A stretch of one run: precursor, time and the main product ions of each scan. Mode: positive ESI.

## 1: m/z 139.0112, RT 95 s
97.007/999, 78.996/325,
122.964/290, 88.983/159,
97.995/145, 118.016/128,
123.976/120, 104.959/113,
76.965/79, 102.001/59

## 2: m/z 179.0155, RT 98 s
159.006/999, 101.003/815,
140.013/694, 142.975/518,
174.984/269, 97.004/176,
106.011/168, 124.986/164,
134.954/143, 98.003/116

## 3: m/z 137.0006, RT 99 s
95.009/999, 86.993/980,
95.999/802, 104.015/640,
77.988/336, 86.002/243,
116.008/200, 97.005/132,
76.994/117, 107.001/109

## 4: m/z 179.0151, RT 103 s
159.008/999, 101.002/537,
142.978/342, 140.012/331,
91.053/217, 110.011/209,
143.982/173, 92.052/154,
99.002/133, 97.006/93

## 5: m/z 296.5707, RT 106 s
236.983/999, 237.028/527,
200.045/332, 98.974/329,
218.981/319, 161.011/285,
116.984/243, 106.065/207,
137.069/200, 134.997/198

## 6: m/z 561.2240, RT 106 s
561.232/999, 237.124/970,
133.076/100, 219.113/98,
399.177/94, 238.125/93,
201.099/73, 518.249/56,
97.028/44, 173.108/36

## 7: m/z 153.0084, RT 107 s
97.008/999, 101.013/320,
78.995/289, 141.017/247,
109.010/176, 140.980/159,
88.990/136, 110.018/130,
139.001/110, 123.010/83

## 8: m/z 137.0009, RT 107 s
95.008/999, 86.993/892,
95.997/545, 104.013/295,
86.004/289, 105.014/128,
108.012/111, 97.005/103,
125.009/93, 87.993/86

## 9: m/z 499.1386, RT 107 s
499.143/999, 365.104/925,
305.085/98, 347.093/96,
366.112/71, 222.116/37,
203.050/34, 367.108/28

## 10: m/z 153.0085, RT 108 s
97.007/999, 78.997/408,
110.019/398, 109.011/363,
104.995/325, 101.013/292,
122.970/239, 140.981/233,
79.020/205, 141.016/192

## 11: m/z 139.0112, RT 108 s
97.008/999, 78.996/434,
79.020/309, 88.993/172,
98.002/150, 86.988/143,
104.960/138, 118.019/124,
118.992/86, 120.022/81

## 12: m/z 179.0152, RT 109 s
159.006/999, 142.976/599,
140.010/423, 101.002/389,
110.009/186, 97.005/171,
143.983/150, 99.003/114,
174.982/69, 91.050/69

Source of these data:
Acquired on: Maxis II HD Bruker q-TOF
Run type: standard
Study: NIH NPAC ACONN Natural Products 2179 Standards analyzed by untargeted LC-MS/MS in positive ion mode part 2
